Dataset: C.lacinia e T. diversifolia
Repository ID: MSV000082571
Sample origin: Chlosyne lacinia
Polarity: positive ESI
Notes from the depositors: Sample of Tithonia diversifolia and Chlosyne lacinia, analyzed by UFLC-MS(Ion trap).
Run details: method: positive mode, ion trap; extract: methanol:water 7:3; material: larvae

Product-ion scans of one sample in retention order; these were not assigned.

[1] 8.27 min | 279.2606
**>50%** 219.1393
**15-50%** 149.1287 205.1196
**4-15%** 167.1480 201.2194

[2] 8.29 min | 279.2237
**>50%** 149.1408 219.1419
**15-50%** 201.1468
**4-15%** 197.2418 205.1250

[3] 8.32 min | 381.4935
**>50%** 215.1894 243.1796 261.1812
**15-50%** 181.1089 197.2042 201.1750 225.1297 233.2062 275.1378
**4-15%** 293.2248

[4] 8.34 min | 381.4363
**>50%** 243.1662 261.1704
**15-50%** 181.1445 197.2207 215.1929 225.1694 275.1761
**4-15%** 169.1801 199.2059 201.1419

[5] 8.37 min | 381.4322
**>50%** 215.1949 243.1562 261.1756
**15-50%** 181.1519 197.2042 201.2301 225.1784 247.2107 275.2585 279.2311

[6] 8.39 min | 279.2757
**>50%** 149.1625 219.1375
**15-50%** 205.1580
**4-15%** 201.1080 223.0460 243.1728

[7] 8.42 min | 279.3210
**>50%** 149.1382 219.1261
**15-50%** 205.1215
**4-15%** 199.2421 201.0809 215.1481 223.2422 243.0544 261.1915

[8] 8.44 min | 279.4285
**>50%** 149.1162 219.1343
**15-50%** 201.0754 205.1602
**4-15%** 145.1884 215.1639

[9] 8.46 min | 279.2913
**>50%** 149.1098 219.1209
**15-50%** 205.0736
**4-15%** 201.1504 243.2192 261.1028 261.2683

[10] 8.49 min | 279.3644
**>50%** 149.1079 219.1428
**15-50%** 205.1244
**4-15%** 201.1368

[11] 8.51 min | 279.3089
**>50%** 149.1309 219.1587
**15-50%** 205.1317
**4-15%** 150.1792 201.1225 243.3002 261.1861

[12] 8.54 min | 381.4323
**>50%** 243.1622 261.2193
**15-50%** 171.1508 181.1385 197.1455 199.1811 201.1414 215.1986 225.1912 275.1669

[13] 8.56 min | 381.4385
**>50%** 215.1845 243.1439 261.1639
**15-50%** 179.1948 181.1711 187.2132 197.2104 225.2231 275.2083
**4-15%** 161.1743

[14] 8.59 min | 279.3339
**>50%** 219.1310
**15-50%** 149.1491 201.1280 205.1093
**4-15%** 223.0763 261.1309

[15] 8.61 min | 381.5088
**>50%** 215.1985 243.1809 261.1699
**15-50%** 181.1615 197.2174 199.1718 201.1714 225.1723 275.1898 293.2041

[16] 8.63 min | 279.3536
**>50%** 219.0952
**15-50%** 149.1374
**4-15%** 201.1008 204.8449 205.1180

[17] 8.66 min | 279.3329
**>50%** 219.1339
**15-50%** 149.1146 205.0947
**4-15%** 173.0856 175.1052

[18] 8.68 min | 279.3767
**>50%** 219.1079
**15-50%** 149.1234 201.0874 205.0315
**4-15%** 251.1793 261.2843

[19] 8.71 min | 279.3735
**>50%** 149.1002 219.1271
**15-50%** 205.1215
**4-15%** 201.1147 261.2239

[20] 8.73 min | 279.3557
**>50%** 149.0883 205.0658 219.1496
**15-50%** 201.0925
**4-15%** 250.3056 261.2213

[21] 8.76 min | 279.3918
**>50%** 219.1075
**15-50%** 149.1194 205.1132
**4-15%** 161.1483 193.2107 201.1406

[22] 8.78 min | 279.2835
**>50%** 219.1185
**15-50%** 149.1429 201.1508 205.1075
**4-15%** 215.1797 220.1484 243.1481 261.2391

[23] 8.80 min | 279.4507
**>50%** 149.0996 219.1170
**15-50%** 205.1671
**4-15%** 201.1825 221.0236 261.3126

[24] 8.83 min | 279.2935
**>50%** 149.1220 219.1165
**15-50%** 201.1770 205.0913
**4-15%** 191.1736 215.1489 243.1204 261.1180

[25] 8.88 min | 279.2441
**>50%** 149.1236 219.1019
**15-50%** 201.0980 205.1724
**4-15%** 167.1168

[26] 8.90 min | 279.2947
**>50%** 219.1386
**15-50%** 149.0943
**4-15%** 201.1467 205.1222 261.2975

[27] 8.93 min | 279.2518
**>50%** 149.0822 219.1128
**15-50%** 201.1042 205.1140
**4-15%** 143.0855 203.1482 223.1887 261.1816

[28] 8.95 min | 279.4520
**>50%** 219.1381
**15-50%** 149.1041 201.1071 205.1280
**4-15%** 243.2108 261.1396

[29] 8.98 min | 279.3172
**>50%** 149.0984 219.1299
**15-50%** 201.0807 205.1730

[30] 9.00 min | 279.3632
**>50%** 219.1438
**15-50%** 149.1328 205.1182
**4-15%** 201.0970 204.8738 261.1690

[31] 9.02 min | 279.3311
**>50%** 219.1345
**15-50%** 149.1580 205.1613
**4-15%** 201.1706 261.2227

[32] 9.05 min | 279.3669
**>50%** 149.1131 219.1226
**15-50%** 201.0497 205.1153 261.2271
**4-15%** 159.1794 220.1905 221.9913

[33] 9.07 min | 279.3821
**>50%** 149.1326 219.1395
**15-50%** 205.1542
**4-15%** 201.0807 215.2108 233.1355 261.1161

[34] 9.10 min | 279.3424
**>50%** 149.1091 219.1440
**15-50%** 201.1208 205.1938
**4-15%** 167.1168 261.2165

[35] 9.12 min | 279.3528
**>50%** 149.1170 219.0934
**15-50%** 201.0938 205.1501
**4-15%** 183.1794 204.8405 220.1795 261.0875

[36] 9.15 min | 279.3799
**>50%** 219.1440
**15-50%** 149.1233 201.0700 205.1253
**4-15%** 261.2528

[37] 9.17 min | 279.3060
**>50%** 219.0957
**15-50%** 149.0993 205.1062
**4-15%** 201.2006 261.2944

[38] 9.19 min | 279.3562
**>50%** 219.1379
**15-50%** 149.0914 205.1087
**4-15%** 201.1776 215.1922 243.1806

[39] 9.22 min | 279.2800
**>50%** 149.1377 219.1311
**15-50%** 205.1120
**4-15%** 191.1846 201.1553 203.1480

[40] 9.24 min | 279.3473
**>50%** 149.1528 219.1302
**15-50%** 201.1459 205.1514
**4-15%** 173.1902 202.1341

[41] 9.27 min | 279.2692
**>50%** 219.1193
**15-50%** 149.1025 205.0900
**4-15%** 201.1736 205.2143 261.1337

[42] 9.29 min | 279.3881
**>50%** 149.1248 219.1415
**15-50%** 201.1425 205.1618
**4-15%** 202.2497 261.2083

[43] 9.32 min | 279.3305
**>50%** 149.0875 219.1243
**15-50%** 205.0535
**4-15%** 201.0677 205.2389

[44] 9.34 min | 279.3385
**>50%** 219.1269
**15-50%** 149.1254 201.1315 205.1163
**4-15%** 220.0858

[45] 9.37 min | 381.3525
**>50%** 215.1680 243.1690 261.2076
**15-50%** 181.1675 197.1956 225.1946 275.1765
**4-15%** 179.1272 187.2099 201.1412

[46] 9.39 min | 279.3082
**>50%** 219.1266
**15-50%** 149.1132 201.1851
**4-15%** 205.1449 261.1972

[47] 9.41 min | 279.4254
**>50%** 149.1340 219.1145
**15-50%** 205.1312
**4-15%** 151.1482 201.1614 256.0856 261.2229

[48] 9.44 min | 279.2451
**>50%** 149.1201 219.1684
**15-50%** 201.1586 205.1283
**4-15%** 249.0855

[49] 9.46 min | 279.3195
**>50%** 219.1291
**15-50%** 149.1306 205.0723
**4-15%** 261.2778

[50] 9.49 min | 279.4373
**>50%** 219.1215
**15-50%** 149.1020 201.1243 205.1391
**4-15%** 261.1613

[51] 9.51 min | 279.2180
**>50%** 149.1112 219.1405
**15-50%** 201.1311 204.9982
**4-15%** 187.1794 205.2299 220.0546 238.0857 261.1559

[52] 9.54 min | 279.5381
**>50%** 219.1189
**15-50%** 149.1150 201.0729 205.0864
**4-15%** 261.2078

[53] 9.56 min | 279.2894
**>50%** 149.1187 205.1204 219.0913
**4-15%** 191.0858 201.1395 243.2733

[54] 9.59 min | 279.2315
**>50%** 149.0955 219.1508
**15-50%** 201.1345 205.0935
**4-15%** 204.0543 261.1736

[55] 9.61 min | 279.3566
**>50%** 219.1147
**15-50%** 149.1348 201.1827
**4-15%** 191.0238 205.1437

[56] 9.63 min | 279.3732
**>50%** 149.0915 219.1144
**15-50%** 201.1297 205.1651

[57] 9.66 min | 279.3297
**>50%** 149.1074 205.0683 219.1204
**4-15%** 187.1691 201.1271 243.1483 261.2159

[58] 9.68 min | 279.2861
**>50%** 219.0979
**15-50%** 149.0988 201.0853 205.0829
**4-15%** 261.2788

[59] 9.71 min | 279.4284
**>50%** 219.1273
**15-50%** 149.1324 205.1625
**4-15%** 200.9992 238.0743 261.1974

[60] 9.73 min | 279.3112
**>50%** 219.1156
**15-50%** 149.1208 205.0753
**4-15%** 194.1793 201.1216
